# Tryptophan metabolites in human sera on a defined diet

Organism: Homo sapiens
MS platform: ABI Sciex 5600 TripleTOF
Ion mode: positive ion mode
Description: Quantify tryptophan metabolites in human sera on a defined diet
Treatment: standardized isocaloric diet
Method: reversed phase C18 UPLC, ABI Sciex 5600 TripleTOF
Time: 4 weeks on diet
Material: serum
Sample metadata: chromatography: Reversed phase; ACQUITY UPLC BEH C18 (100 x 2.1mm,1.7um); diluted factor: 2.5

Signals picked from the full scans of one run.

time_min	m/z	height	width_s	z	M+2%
9.09	143.971	4.5e2	9	-	-
9.09	167.932	4.2e2	9	-	-
9.09	213.170	3.9e2	25	-	-
9.09	110.017	2.5e2	18	-	-
9.09	109.109	2.5e2	21	-	-
9.09	94.071	2.1e2	21	-	-
9.16	172.010	5.1e1	14	-	-
9.20	341.232	6.3e2	18	-	-
9.20	237.135	3.2e2	9	-	-
9.20	211.118	2.5e2	12	-	-
9.20	193.104	2.3e2	14	-	-
9.20	358.300	2.2e2	9	-	-
9.20	188.073	8.3e1	37	-	-
9.20	161.112	8.2e1	18	-	-
9.20	186.240	6.4e1	18	-	-
9.20	108.969	5.8e1	30	-	-
9.20	101.949	5.2e1	18	-	-
9.20	152.084	4.5e1	18	-	-
9.20	198.169	4.4e1	25	-	-
9.24	281.165	4.7e2	18	-	-
9.24	463.343	2.6e2	14	-	-
9.24	179.123	2.3e2	14	-	-
9.24	221.138	2.2e2	46	-	-
9.24	241.169	2.2e2	11	-	-
9.24	123.065	1.6e2	25	-	-
9.24	227.151	1.5e2	9	-	-
9.24	261.173	1.5e2	32	-	-
9.24	313.177	1.4e2	18	-	-
9.24	199.115	1.4e2	11	-	-
9.24	201.095	1.2e2	18	-	-
9.24	225.280	1.1e2	46	-	-
9.24	144.115	8.2e1	67	-	-
9.24	98.991	8.0e1	51	-	-
9.24	135.956	7.6e1	37	-	-
9.24	103.963	7.4e1	57	-	-
9.24	255.148	6.9e1	9	-	-
9.24	143.096	5.2e1	18	-	-
9.28	251.152	2.1e2	32	-	-
9.28	267.150	2.1e2	11	-	-
9.28	413.315	9.4e1	21	-	-
9.32	226.202	1.6e2	18	-	-
9.32	140.000	5.7e1	41	-	-
9.35	273.198	4.7e2	11	-	-
9.35	177.144	1.6e2	14	-	-
9.35	213.133	1.3e2	28	-	-
9.35	159.130	9.1e1	25	-	-
9.35	70.996	8.5e1	44	-	-
9.35	241.132	8.1e1	18	-	-
9.35	85.000	7.7e1	28	-	-
9.35	393.341	6.8e1	41	-	-
9.35	249.176	6.4e1	25	-	-
9.35	134.083	4.9e1	21	-	-
9.35	258.912	4.9e1	14	-	-
9.43	315.213	4.0e2	18	-	-
9.43	87.050	3.4e2	14	-	-
9.43	183.120	3.0e2	9	-	-
9.43	132.014	7.9e1	90	-	-
9.43	68.998	7.1e1	28	-	-
9.43	166.101	6.8e1	21	-	-
9.47	235.193	2.4e2	37	-	-
9.47	194.136	2.3e2	71	-	-
9.47	215.145	2.3e2	14	-	-
9.47	99.975	2.2e2	9	-	-
9.47	195.156	1.7e2	34	-	-
9.47	191.124	1.7e2	25	-	-
9.47	252.127	1.6e2	28	-	-
9.47	239.153	1.5e2	23	-	-
9.47	367.339	1.3e2	34	-	-
9.47	122.974	1.3e2	51	-	-
9.47	169.103	8.8e1	23	-	-
9.47	325.197	8.6e1	44	-	-
9.51	97.973	2.5e2	25	-	-
9.51	294.274	2.4e2	21	-	-
9.51	69.998	2.0e2	30	-	-
9.51	235.155	1.3e2	55	-	-
9.51	274.116	1.2e2	14	-	-
9.51	385.231	7.0e1	21	-	-
9.51	383.338	6.9e1	34	-	-
9.58	234.170	6.2e2	16	-	-
9.58	232.160	6.0e2	7	-	-
9.58	270.235	5.4e2	14	-	-
9.58	307.185	2.9e2	44	-	-
9.58	369.230	2.5e2	14	-	-
9.58	252.221	2.3e2	18	-	-
9.58	140.105	1.5e2	18	-	-
9.58	267.188	1.3e2	18	-	-
9.58	281.166	1.1e2	18	-	-
9.58	141.001	1.1e2	62	-	-
9.58	53.847	9.3e1	103	-	-
9.58	137.074	7.9e1	14	-	-
9.58	182.979	7.5e1	53	-	-
9.58	268.132	7.4e1	30	-	-
9.58	175.993	6.0e1	39	-	-
9.58	130.097	5.7e1	25	-	-
9.58	197.934	5.5e1	28	-	-
9.58	115.085	4.8e1	21	-	-
9.62	253.167	5.6e2	11	-	-
9.62	100.963	3.7e2	9	-	-
9.62	236.962	2.2e2	60	-	-
9.62	142.978	2.1e2	21	-	-
